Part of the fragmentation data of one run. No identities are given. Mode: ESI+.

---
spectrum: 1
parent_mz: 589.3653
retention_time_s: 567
peak_list:
  571.0302: 100
  571.9754: 36
  557.0042: 17
  573.0224: 8
  299.0480: 4
  557.9684: 4

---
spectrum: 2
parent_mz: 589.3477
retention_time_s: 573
peak_list:
  571.0573: 100
  572.0103: 31
  556.9702: 13
  572.9547: 9
  558.0034: 5

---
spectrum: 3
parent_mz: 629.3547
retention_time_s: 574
peak_list:
  611.0305: 100
  612.0993: 44
  613.0457: 33
  610.1901: 19
  592.9978: 18
  595.0446: 18
  594.0502: 13
  583.0671: 13
  359.1967: 12
  568.1230: 12
  577.0557: 8
  566.9797: 8
  566.1252: 7
  600.1436: 7
  531.1572: 7
  555.1282: 6
  514.9973: 6
  249.1270: 6

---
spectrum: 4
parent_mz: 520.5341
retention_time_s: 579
peak_list:
  184.0235: 100
  502.2430: 74
  503.2553: 23
  185.0479: 6
  504.2848: 4

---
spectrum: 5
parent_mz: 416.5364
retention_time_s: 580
peak_list:
  398.1910: 100
  399.1769: 34
  370.1981: 14
  385.1606: 8
  297.1517: 7
  271.1585: 7
  400.1724: 5

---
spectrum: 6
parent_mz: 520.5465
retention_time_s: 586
peak_list:
  184.0215: 100
  502.2383: 73
  503.2011: 29
  185.0751: 5
  501.0961: 4

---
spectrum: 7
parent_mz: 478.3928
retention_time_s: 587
peak_list:
  460.1833: 100
  337.2307: 79
  461.1743: 29
  338.2255: 23
  459.1724: 11
  417.1680: 4

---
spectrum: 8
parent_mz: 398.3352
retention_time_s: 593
peak_list:
  380.2146: 100
  330.1469: 74
  188.0119: 41
  354.1710: 37
  370.1552: 33
  229.1299: 25
  381.1556: 22
  336.1768: 19
  197.9866: 16
  331.1012: 13
  371.1718: 11
  255.1083: 11
  173.0784: 10
  355.1508: 9
  225.1812: 9
  379.1172: 9
  227.1249: 9
  180.0623: 9

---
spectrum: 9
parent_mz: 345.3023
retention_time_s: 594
peak_list:
  327.0943: 100
  300.2583: 69
  326.2437: 40
  299.1215: 35
  240.1558: 32
  282.1984: 29
  325.1207: 28
  313.1412: 27
  295.1659: 26
  203.1152: 25
  239.0686: 22
  285.1084: 21
  244.9615: 21
  189.0950: 20
  267.1774: 18
  309.1364: 17
  187.1388: 17
  197.0776: 14

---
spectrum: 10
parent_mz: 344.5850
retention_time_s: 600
peak_list:
  120.0744: 100
  300.2891: 90
  102.1177: 46
  327.0867: 11
  301.3068: 9
  282.2236: 8
  299.1743: 7
  118.0785: 5
  268.3376: 5

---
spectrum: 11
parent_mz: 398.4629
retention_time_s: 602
peak_list:
  296.2589: 100
  380.1912: 43
  330.1093: 18
  354.1837: 16
  288.9760: 15
  370.1647: 10
  336.2200: 9
  381.2050: 7
  187.9914: 7
  213.1678: 4
  229.1025: 4
  201.1840: 4

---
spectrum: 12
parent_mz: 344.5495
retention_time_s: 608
peak_list:
  300.3377: 100
  120.1006: 85
  102.1248: 57
  325.0984: 51
  327.1139: 29
  244.9466: 25
  311.2940: 22
  326.1702: 20
  299.1354: 17
  210.2404: 17
  241.2424: 16
  255.1604: 16
  130.9608: 16
  199.0180: 16
  121.1096: 15
  287.0230: 15
  197.0697: 14
  240.1158: 14

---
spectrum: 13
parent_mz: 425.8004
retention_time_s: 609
peak_list:
  267.1365: 100
  285.1405: 70
  244.0610: 67
  245.0991: 55
  243.0805: 48
  209.1000: 46
  407.2101: 40
  187.0854: 24
  286.1382: 24
  249.1504: 18
  409.1514: 17
  408.2326: 17
  197.1205: 14
  227.1248: 14
  389.1633: 13
  268.1021: 13
  210.1288: 10
  283.1519: 9

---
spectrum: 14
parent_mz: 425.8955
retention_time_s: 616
peak_list:
  315.0364: 100
  355.0179: 83
  327.0395: 50
  383.0491: 28
  407.2185: 27
  398.0367: 18
  409.2656: 16
  367.1008: 14
  411.0086: 12
  314.0186: 12
  408.1395: 11
  283.1025: 9
  245.1370: 9
  244.1404: 9
  351.9758: 8
  325.1851: 7
  328.0220: 7
  285.1719: 6

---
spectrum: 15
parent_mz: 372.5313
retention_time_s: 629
peak_list:
  300.2763: 100
  116.1210: 61
  282.2541: 31
  354.2566: 30
  301.2452: 14
  336.3029: 10
  355.3624: 7
  283.2714: 6
  117.1362: 5

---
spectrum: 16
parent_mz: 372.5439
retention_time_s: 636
peak_list:
  300.2069: 100
  116.1290: 80
  282.2558: 52
  354.3599: 39
  283.2310: 30
  301.2317: 30
  355.3287: 10
  336.2683: 8
  353.2396: 7
  264.2305: 7
  265.1781: 7
  284.3002: 6
  355.0256: 5
  335.2747: 4
  191.0695: 4

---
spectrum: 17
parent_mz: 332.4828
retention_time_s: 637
peak_list:
  313.1405: 100
  295.1591: 54
  314.1318: 21
  296.1524: 12
  189.1821: 11
  191.1045: 8
  277.1819: 7
  221.1145: 6
  223.0857: 4

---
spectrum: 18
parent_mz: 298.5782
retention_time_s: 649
peak_list:
  279.1460: 100
  280.0807: 53
  180.0050: 28
  279.7400: 18
  261.1934: 11
  281.0966: 9
  247.9905: 6
  165.1265: 6
  280.8238: 6
  243.1301: 5
  233.1739: 4

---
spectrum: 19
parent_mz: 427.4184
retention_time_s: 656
peak_list:
  409.2399: 100
  410.2846: 35
  339.1540: 32
  285.1365: 26
  287.1306: 21
  271.1024: 17
  261.1079: 16
  283.1292: 15
  269.1617: 15
  123.1055: 14
  284.1307: 11
  325.1553: 11
  267.1462: 10
  149.1716: 8
  321.2101: 8
  231.0547: 7
  391.1586: 7
  369.2612: 7

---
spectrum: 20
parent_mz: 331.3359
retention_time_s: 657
peak_list:
  313.1601: 100
  295.1459: 47
  314.1717: 13
  191.1408: 11
  189.1995: 8
  187.0571: 7
  225.0957: 5
  253.1091: 5
  161.1000: 5
  203.0579: 5
  296.1528: 5
  267.2252: 5
  237.1151: 4
  312.1143: 4

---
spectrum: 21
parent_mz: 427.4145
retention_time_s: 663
peak_list:
  409.2625: 100
  407.2678: 78
  283.1381: 63
  301.1047: 47
  285.1181: 35
  408.2666: 34
  410.2470: 24
  255.1767: 22
  267.0999: 19
  379.2788: 18
  302.1631: 18
  265.1021: 17
  284.1569: 15
  381.2057: 13
  389.1850: 13
  286.1312: 13
  261.1260: 11
  339.1688: 11

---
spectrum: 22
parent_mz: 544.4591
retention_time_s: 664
peak_list:
  377.2863: 100
  378.2829: 29
  393.2984: 28
  411.2704: 24
  175.1184: 9
  269.1242: 8
  394.2832: 8
  365.2925: 5

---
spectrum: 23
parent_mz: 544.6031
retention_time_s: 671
peak_list:
  377.2757: 100
  411.2610: 88
  393.2624: 62
  269.1052: 39
  378.2853: 33
  415.1224: 31
  526.2371: 23
  394.2520: 19
  526.9556: 18
  365.2754: 18
  525.2896: 16
  287.0995: 16
  366.2624: 14
  412.1447: 14
  463.1166: 13
  267.1129: 13
  433.0794: 13
  515.1683: 13

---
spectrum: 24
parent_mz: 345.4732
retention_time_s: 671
peak_list:
  295.1754: 100
  327.1780: 86
  313.1442: 47
  277.1509: 19
  328.1703: 19
  191.1411: 18
  189.1152: 15
  296.1453: 12
  314.2042: 12
  285.1719: 11
  253.1595: 11
  267.1964: 11
  309.1902: 11
  203.0999: 11
  201.1277: 10
  187.0642: 10
  237.1234: 9
  155.0671: 6

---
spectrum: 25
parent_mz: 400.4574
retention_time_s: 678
peak_list:
  382.1817: 100
  356.1788: 36
  383.1753: 26
  201.1146: 17
  372.2340: 14
  196.0651: 14
  338.1855: 12
  332.1453: 11
  357.1937: 9
  229.1748: 6
  302.1353: 5
  239.0676: 4
  257.1112: 4

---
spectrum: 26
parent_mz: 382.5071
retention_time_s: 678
peak_list:
  340.1306: 100
  338.1711: 73
  314.1299: 65
  239.1719: 41
  364.1497: 35
  281.1085: 23
  296.1257: 20
  341.2230: 20
  302.1056: 20
  240.1995: 19
  241.1675: 18
  321.1486: 17
  297.1090: 15
  279.1682: 14
  213.0841: 14
  282.1211: 14
  288.1166: 14
  365.1566: 12

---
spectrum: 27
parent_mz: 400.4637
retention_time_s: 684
peak_list:
  382.1664: 100
  356.1599: 47
  369.1403: 33
  383.1729: 23
  201.1446: 19
  372.2132: 18
  196.0870: 17
  338.2125: 9
  332.1410: 9
  229.2004: 9
  357.1705: 8
  370.1035: 6
  328.2863: 5
  239.1774: 4

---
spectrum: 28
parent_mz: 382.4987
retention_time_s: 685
peak_list:
  338.1549: 100
  340.0758: 85
  364.2410: 56
  239.1568: 43
  314.1654: 36
  281.1295: 26
  302.0929: 24
  241.1585: 22
  282.1080: 22
  296.1018: 17
  307.0542: 17
  213.0981: 16
  365.0492: 14
  326.1136: 14
  339.1878: 13
  288.1199: 13
  334.2343: 13
  340.1802: 12

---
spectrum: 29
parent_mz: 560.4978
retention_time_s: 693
peak_list:
  543.0917: 100
  542.1592: 94
  541.1478: 78
  519.0673: 48
  544.2438: 46
  525.0194: 43
  497.0134: 41
  543.9912: 36
  514.9575: 31
  512.9463: 29
  403.1099: 26
  543.2358: 26
  514.2027: 25
  532.2781: 21
  541.3786: 21
  534.3607: 21
  320.0924: 20
  323.0445: 19

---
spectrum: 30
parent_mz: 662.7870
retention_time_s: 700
peak_list:
  549.2346: 100
  336.1003: 86
  449.1766: 30
  550.2183: 26
  337.1537: 18
  218.0067: 14
  354.2195: 11
  467.2348: 9
  450.1789: 8
  481.1390: 6
  551.1913: 6
  451.1415: 5
  644.3287: 4

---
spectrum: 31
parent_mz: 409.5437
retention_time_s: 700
peak_list:
  267.1288: 100
  391.1983: 37
  334.1043: 35
  309.1721: 34
  213.0755: 34
  321.1445: 31
  335.1001: 30
  295.1255: 16
  227.0856: 15
  223.0900: 15
  195.1320: 15
  268.0604: 14
  378.1388: 14
  307.1823: 14
  265.0912: 13
  251.1127: 12
  225.0933: 10
  336.0746: 9

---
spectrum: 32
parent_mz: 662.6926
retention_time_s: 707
peak_list:
  551.2399: 100
  549.2627: 82
  336.1252: 63
  607.2864: 54
  495.2344: 50
  449.1852: 35
  645.0915: 27
  552.2328: 25
  354.1080: 25
  644.3759: 24
  337.1445: 23
  643.0414: 20
  550.2002: 19
  646.0659: 17
  496.1635: 14
  218.0866: 14
  644.0813: 14
  481.1617: 12

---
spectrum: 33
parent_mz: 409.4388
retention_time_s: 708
peak_list:
  391.2229: 100
  267.1348: 44
  381.2411: 27
  392.2198: 24
  335.1492: 24
  268.1283: 24
  339.1781: 22
  390.2321: 22
  211.1305: 20
  309.1754: 19
  334.0783: 19
  213.0783: 16
  283.1014: 15
  363.3144: 15
  269.1996: 13
  378.1371: 13
  215.0700: 13
  321.1787: 13

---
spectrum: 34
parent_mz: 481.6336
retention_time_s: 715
peak_list:
  355.1528: 100
  283.1198: 51
  465.2673: 47
  463.1852: 25
  356.2130: 21
  462.2509: 10
  464.2417: 10
  464.7564: 9
  437.2201: 7
  450.1523: 7
  372.1103: 7
  383.1692: 7
  463.3200: 7
  355.9289: 6
  463.9357: 6
  435.1651: 6
  310.1118: 5
  444.0478: 5

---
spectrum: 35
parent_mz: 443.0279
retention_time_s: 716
peak_list:
  423.2355: 100
  425.2217: 47
  424.2471: 35
  426.0540: 25
  405.2247: 17
  426.2491: 15
  299.1685: 13
  406.2586: 12
  409.2607: 12
  315.2039: 12
  283.0853: 9
  407.2142: 9
  395.1856: 8
  397.1815: 8
  261.0900: 8
  353.2552: 8
  341.3371: 7
  369.2703: 6

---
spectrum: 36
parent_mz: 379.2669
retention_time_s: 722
peak_list:
  309.2300: 100
  253.1351: 96
  295.1779: 69
  199.1032: 37
  145.1041: 34
  281.1658: 26
  159.1009: 22
  296.1656: 22
  239.1606: 21
  185.1392: 19
  213.1602: 18
  293.1959: 18
  310.2018: 17
  255.1411: 16
  147.0809: 15
  254.1408: 15
  283.1901: 14
  269.1921: 14

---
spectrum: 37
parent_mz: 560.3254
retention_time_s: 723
peak_list:
  427.2505: 100
  542.2209: 83
  391.2325: 45
  409.2620: 39
  428.2454: 30
  543.2274: 28
  401.2496: 24
  383.2707: 23
  381.2897: 20
  393.3117: 19
  516.3210: 14
  402.2375: 13
  348.2508: 13
  410.2602: 13
  267.1257: 9
  364.3104: 9
  392.2087: 9
  375.2527: 8

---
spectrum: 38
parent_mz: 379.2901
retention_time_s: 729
peak_list:
  253.1469: 100
  309.1915: 82
  171.0776: 64
  295.2049: 60
  293.1361: 59
  159.0625: 59
  251.0880: 43
  157.1200: 40
  211.1658: 34
  197.0794: 32
  283.1994: 29
  199.1239: 27
  185.0948: 24
  213.1782: 22
  145.0721: 20
  223.1691: 20
  239.1201: 19
  183.1017: 18

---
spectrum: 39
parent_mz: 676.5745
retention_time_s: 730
peak_list:
  563.2057: 100
  336.1013: 71
  350.1120: 47
  549.2158: 34
  564.2014: 30
  463.1665: 19
  481.1723: 16
  449.1819: 14
  337.0994: 11
  218.0081: 10
  354.1747: 8
  368.1546: 8
  351.0909: 7
  450.1398: 6
  550.3245: 6
  659.0813: 6
  338.0506: 6
  232.0843: 6

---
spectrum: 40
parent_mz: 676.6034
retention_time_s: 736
peak_list:
  481.2243: 100
  312.1854: 67
  336.1359: 61
  563.2488: 60
  549.2308: 47
  350.0966: 32
  659.3277: 26
  390.3816: 24
  392.2599: 23
  463.2070: 21
  461.0984: 20
  329.1760: 19
  335.1750: 14
  658.1608: 14
  658.5607: 14
  482.1504: 14
  656.9029: 12
  597.1719: 12

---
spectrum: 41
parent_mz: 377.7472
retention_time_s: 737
peak_list:
  171.0931: 100
  159.1060: 90
  157.0874: 52
  253.1367: 49
  293.1871: 44
  197.1141: 40
  251.1130: 34
  185.0468: 20
  223.2410: 20
  129.0958: 19
  155.1922: 18
  307.1766: 18
  211.0783: 17
  199.1607: 16
  359.1812: 15
  294.1878: 15
  183.0765: 15
  160.1178: 14

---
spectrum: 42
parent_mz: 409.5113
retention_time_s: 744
peak_list:
  269.1470: 100
  211.1056: 79
  270.1353: 32
  285.1070: 17
  212.0865: 16
  267.1235: 15
  391.1663: 13
  251.1103: 10
  225.0770: 10
  265.1063: 8
  199.0711: 8
  175.1405: 8
  321.1443: 6
  235.1033: 6
  392.1884: 6
  281.1473: 6
  253.1090: 5
  241.1162: 5

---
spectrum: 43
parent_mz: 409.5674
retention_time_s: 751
peak_list:
  269.1541: 100
  391.2117: 62
  211.1036: 54
  393.2322: 25
  251.1266: 24
  285.1437: 21
  270.1313: 21
  392.2198: 18
  267.1579: 18
  381.2390: 15
  212.1708: 12
  321.1387: 12
  283.1486: 12
  265.1198: 10
  313.1381: 10
  351.2430: 10
  213.1589: 9
  175.0985: 9

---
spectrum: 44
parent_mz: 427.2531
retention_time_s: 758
peak_list:
  409.2529: 100
  410.2516: 23
  408.2860: 16
  407.2673: 11
  285.1182: 9
  301.1393: 5

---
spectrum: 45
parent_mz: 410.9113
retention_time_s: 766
peak_list:
  393.2563: 100
  383.2991: 35
  394.2356: 29
  365.3086: 23
  283.1805: 21
  267.1825: 20
  229.1283: 18
  285.1641: 17
  391.2087: 13
  375.3057: 13
  269.1667: 13
  309.1797: 12
  323.2325: 12
  257.1717: 12
  241.1655: 11
  287.1611: 10
  239.1231: 10
  384.2921: 9

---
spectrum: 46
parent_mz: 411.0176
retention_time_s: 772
peak_list:
  393.2393: 100
  391.2153: 65
  285.1679: 53
  394.2890: 28
  229.0572: 26
  392.2825: 24
  383.2815: 24
  381.2458: 23
  321.2047: 21
  269.0919: 20
  323.2010: 19
  351.2560: 18
  267.1054: 18
  339.1822: 18
  283.1939: 18
  325.1863: 16
  295.1505: 14
  365.2637: 14

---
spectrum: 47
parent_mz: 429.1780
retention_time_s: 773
peak_list:
  411.2577: 100
  409.2445: 73
  285.1694: 56
  393.2682: 38
  383.2285: 28
  410.2747: 26
  412.2912: 25
  391.2632: 19
  303.1384: 17
  286.1910: 15
  365.2719: 11
  283.1829: 10
  267.1240: 10
  315.1032: 9
  394.2579: 8
  287.1361: 7
  340.2206: 6
  381.2627: 6

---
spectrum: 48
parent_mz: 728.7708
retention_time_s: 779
peak_list:
  710.3992: 100
  472.1759: 68
  454.2241: 59
  692.4297: 50
  711.3216: 40
  682.3013: 32
  655.3813: 31
  693.3386: 25
  674.4366: 21
  709.2848: 17
  439.2676: 16
  412.1660: 16
  430.2181: 16
  712.3815: 13
  675.3526: 13
  683.2714: 12
  656.3450: 11
  470.3443: 11

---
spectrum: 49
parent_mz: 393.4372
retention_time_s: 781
peak_list:
  375.2555: 100
  268.1112: 36
  309.1435: 32
  269.1965: 24
  267.1387: 24
  323.2089: 20
  335.2241: 15
  253.1895: 14
  227.1327: 13
  291.1176: 12
  374.3298: 12
  376.1718: 11
  251.1156: 10
  266.0327: 10
  305.1558: 10
  352.2322: 10
  265.1559: 9
  252.1015: 9

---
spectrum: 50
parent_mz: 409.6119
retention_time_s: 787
peak_list:
  391.2335: 100
  380.2885: 39
  267.1518: 37
  269.1119: 33
  285.2056: 32
  284.1289: 31
  321.1764: 28
  265.0632: 27
  381.2740: 22
  283.1831: 22
  339.1675: 21
  325.1628: 18
  249.0484: 16
  268.1629: 15
  363.1437: 14
  351.2588: 14
  243.1269: 13
  393.1487: 12

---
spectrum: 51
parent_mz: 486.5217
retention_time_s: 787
peak_list:
  315.1818: 100
  316.1497: 22
  441.1108: 12
  333.1737: 4

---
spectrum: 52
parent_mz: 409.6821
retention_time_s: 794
peak_list:
  267.1683: 100
  391.2697: 91
  265.0824: 77
  393.2916: 60
  321.1559: 51
  125.1326: 49
  249.0741: 40
  225.0323: 37
  279.1109: 36
  283.1271: 27
  171.1042: 25
  266.0939: 23
  213.0492: 18
  350.2406: 17
  195.0854: 17
  392.2181: 14
  303.2301: 14
  295.1264: 14

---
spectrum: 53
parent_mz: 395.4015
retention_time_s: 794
peak_list:
  372.2420: 100
  372.9942: 86
  373.9012: 64
  269.1000: 60
  377.2663: 54
  373.4329: 51
  311.1108: 45
  313.0444: 44
  251.1749: 44
  293.2241: 38
  378.1927: 36
  268.1004: 36
  374.7878: 35
  307.1982: 32
  325.2572: 31
  354.1084: 31
  374.0636: 30
  376.3023: 28

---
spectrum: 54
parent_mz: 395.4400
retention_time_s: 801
peak_list:
  377.2477: 100
  269.1716: 89
  311.1550: 88
  293.2119: 43
  375.2956: 42
  251.1278: 37
  268.1496: 33
  255.1054: 31
  267.1439: 29
  229.1150: 26
  215.0977: 26
  271.0476: 24
  307.1733: 23
  257.1667: 20
  366.1341: 19
  310.1843: 18
  199.0755: 18
  325.1866: 18

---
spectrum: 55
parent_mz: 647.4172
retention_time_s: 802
peak_list:
  441.2440: 100
  591.3356: 46
  385.2033: 36
  442.2636: 19
  347.1295: 17
  329.1394: 16
  592.2852: 13
  291.0775: 12
  609.3187: 11
  235.0375: 11
  535.1948: 8
  425.2949: 8
  386.2207: 8
  403.1682: 7
  273.1113: 6
  565.1748: 6
  628.4492: 6
  627.1427: 6

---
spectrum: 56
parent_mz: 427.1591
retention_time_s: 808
peak_list:
  409.2454: 100
  407.2318: 49
  283.1379: 41
  285.1100: 31
  410.2279: 30
  408.1734: 29
  379.2471: 24
  381.2751: 22
  255.1259: 13
  299.1127: 12
  397.2933: 11
  382.2736: 11
  327.1708: 11
  301.0817: 10
  284.1276: 10
  391.1891: 10
  161.0738: 8
  383.2357: 8

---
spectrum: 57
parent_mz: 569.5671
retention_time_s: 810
peak_list:
  457.1318: 100
  513.1375: 91
  552.4241: 90
  491.1941: 82
  347.1275: 76
  551.4026: 55
  550.3660: 53
  371.1851: 45
  514.1635: 34
  388.7183: 33
  389.2489: 30
  388.2093: 29
  553.0497: 24
  522.4385: 24
  550.9658: 24
  313.0963: 23
  524.3119: 22
  523.3578: 22

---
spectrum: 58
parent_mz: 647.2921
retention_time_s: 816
peak_list:
  441.2610: 100
  591.3120: 53
  629.2082: 46
  385.1909: 37
  442.2079: 25
  627.3071: 25
  628.4539: 23
  630.2870: 21
  592.2517: 19
  386.1959: 17
  329.1540: 15
  601.2623: 15
  291.0562: 14
  235.0203: 13
  613.2358: 11
  347.1184: 10
  614.3011: 9
  313.0380: 9

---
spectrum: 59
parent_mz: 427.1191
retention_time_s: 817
peak_list:
  409.2382: 100
  407.2388: 27
  285.1144: 22
  381.3058: 20
  408.2577: 17
  410.2047: 15
  301.1585: 13
  391.1829: 11
  327.1692: 11
  339.2107: 8
  267.1176: 8
  379.2834: 8
  325.1922: 7
  382.2456: 7
  283.1610: 7
  365.1899: 6
  392.3069: 6
  269.1907: 5

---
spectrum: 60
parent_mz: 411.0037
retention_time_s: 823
peak_list:
  353.2303: 100
  391.2024: 69
  269.1432: 59
  285.1436: 58
  393.2365: 47
  287.1312: 29
  251.1741: 25
  190.9966: 25
  267.1675: 24
  265.1369: 23
  392.2179: 23
  373.1860: 23
  354.1980: 22
  249.1772: 21
  241.1346: 21
  213.0836: 19
  307.2347: 18
  383.3102: 18

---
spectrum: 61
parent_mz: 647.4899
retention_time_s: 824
peak_list:
  527.3201: 100
  441.1859: 83
  591.2772: 44
  528.3340: 33
  385.1246: 30
  329.1493: 20
  592.2854: 17
  645.3638: 16
  442.1740: 13
  347.1588: 12
  629.2903: 11
  535.3220: 11
  291.1064: 10
  567.3657: 8
  601.3307: 8
  234.9631: 8
  509.3293: 8
  536.3225: 7

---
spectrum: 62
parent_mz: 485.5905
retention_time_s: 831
peak_list:
  466.4984: 100
  424.1722: 71
  477.8342: 62
  469.2591: 62
  468.7104: 60
  451.4281: 59
  314.0533: 55
  315.1469: 54
  439.2276: 51
  466.2292: 43
  413.2101: 43
  329.1320: 42
  238.8344: 41
  441.2495: 41
  276.9600: 40
  255.0646: 38
  256.1418: 37
  289.1470: 34

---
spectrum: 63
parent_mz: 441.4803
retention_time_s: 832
peak_list:
  259.1591: 100
  421.2788: 87
  189.1123: 78
  285.1924: 62
  161.0657: 56
  423.2685: 49
  149.0619: 45
  229.1397: 44
  231.1825: 44
  235.1298: 40
  175.0982: 40
  215.1384: 40
  217.1663: 40
  343.1937: 37
  191.0892: 36
  187.1952: 35
  173.0604: 32
  233.1100: 31

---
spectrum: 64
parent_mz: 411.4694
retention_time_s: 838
peak_list:
  287.1283: 100
  285.1407: 71
  393.2470: 62
  353.2946: 37
  341.1473: 31
  269.1906: 26
  271.1365: 24
  394.2365: 22
  323.1908: 20
  288.1225: 17
  191.1216: 17
  231.0600: 16
  342.2223: 15
  251.0518: 14
  395.2860: 14
  286.1642: 13
  267.1125: 13
  365.2530: 13

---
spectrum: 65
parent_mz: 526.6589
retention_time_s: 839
peak_list:
  270.2660: 100
  271.3062: 20
  300.2302: 17
  282.2801: 9
  508.4733: 7

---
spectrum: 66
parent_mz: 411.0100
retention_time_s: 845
peak_list:
  285.0950: 100
  339.1810: 31
  286.1349: 26
  283.1699: 19
  189.0395: 16
  353.2504: 16
  340.1579: 13
  393.3011: 13
  267.1083: 12
  284.1563: 9
  391.1769: 8
  133.1299: 8
  229.0417: 8
  354.2230: 7
  394.2342: 7
  287.2268: 7
  392.2321: 7
  325.1620: 7

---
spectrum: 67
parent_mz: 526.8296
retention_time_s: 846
peak_list:
  270.2748: 100
  271.1932: 19
  300.2554: 19
  508.3970: 10
  282.2650: 6
  327.0825: 5
  509.3582: 5
  301.2160: 4

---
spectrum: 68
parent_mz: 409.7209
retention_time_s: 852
peak_list:
  380.2817: 100
  285.1730: 83
  391.2467: 56
  393.2207: 46
  267.1708: 30
  284.2025: 24
  379.3219: 24
  381.2805: 20
  269.1082: 19
  283.1017: 19
  351.2509: 19
  353.2406: 18
  287.0756: 17
  392.1852: 17
  390.2673: 14
  227.1369: 14
  199.0510: 13
  339.1038: 13

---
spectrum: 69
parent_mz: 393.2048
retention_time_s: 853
peak_list:
  149.0056: 100
  279.0300: 45
  281.1081: 33
  166.9756: 23
  149.9834: 11
  113.0976: 10
  267.1226: 10
  260.0827: 7
  260.9480: 7
  259.7724: 6
  280.0821: 6
  375.3038: 6
  321.1437: 5
  282.0930: 4

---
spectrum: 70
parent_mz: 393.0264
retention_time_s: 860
peak_list:
  148.9992: 100
  279.0430: 44
  268.0933: 24
  375.2371: 20
  267.1030: 18
  166.9491: 17
  150.0142: 16
  281.1547: 15
  113.0313: 14
  260.7250: 10
  289.1095: 9
  279.9947: 9
  309.1842: 8
  249.1369: 8
  213.0927: 8
  227.0889: 8
  269.2014: 7
  259.8254: 7

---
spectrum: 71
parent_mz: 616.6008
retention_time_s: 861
peak_list:
  599.3849: 100
  401.1650: 87
  360.2740: 85
  597.2057: 74
  579.3753: 57
  598.3694: 55
  309.2488: 53
  600.3248: 49
  317.2255: 45
  569.2564: 41
  580.6367: 29
  301.0910: 28
  531.2791: 26
  533.3169: 22
  265.1215: 21
  300.2184: 21
  361.1697: 21
  359.0081: 20

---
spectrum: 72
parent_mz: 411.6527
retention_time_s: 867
peak_list:
  393.2190: 100
  394.3194: 22
  269.1897: 13
  268.1229: 10
  267.1313: 8
  287.1206: 7
  324.1833: 7
  395.3213: 7
  251.1283: 6
  323.1478: 6
  173.0394: 5
  301.1494: 5
  375.3075: 4
  392.1578: 4
  309.1695: 4

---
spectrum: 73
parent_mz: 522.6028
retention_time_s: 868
peak_list:
  270.2775: 100
  298.3306: 86
  271.2719: 21
  299.3507: 18
  283.2003: 9
  255.0543: 8
  503.1526: 7
  506.3487: 6
  501.2944: 6
  477.2354: 6
  505.5011: 5
  296.2308: 5
  377.1471: 5
  490.0681: 4
  495.7096: 4
  498.8978: 4

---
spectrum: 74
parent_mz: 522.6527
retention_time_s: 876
peak_list:
  270.3288: 100
  298.3217: 55
  255.1196: 52
  504.3076: 45
  503.3321: 34
  505.3216: 33
  465.2346: 28
  351.1931: 25
  463.1949: 24
  447.3322: 22
  475.3146: 20
  200.0557: 19
  476.1843: 19
  330.7550: 18
  313.2189: 18
  271.3009: 18
  283.0764: 18
  448.1611: 17

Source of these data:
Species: Fungi
Mass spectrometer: amaZon X
Preparation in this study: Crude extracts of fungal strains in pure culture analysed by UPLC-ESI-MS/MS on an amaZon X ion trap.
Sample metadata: setting: root endosphere isolate; method: UPLC-ESI-MS/MS, amaZon X; material: crude extract of pure fungal culture
Study: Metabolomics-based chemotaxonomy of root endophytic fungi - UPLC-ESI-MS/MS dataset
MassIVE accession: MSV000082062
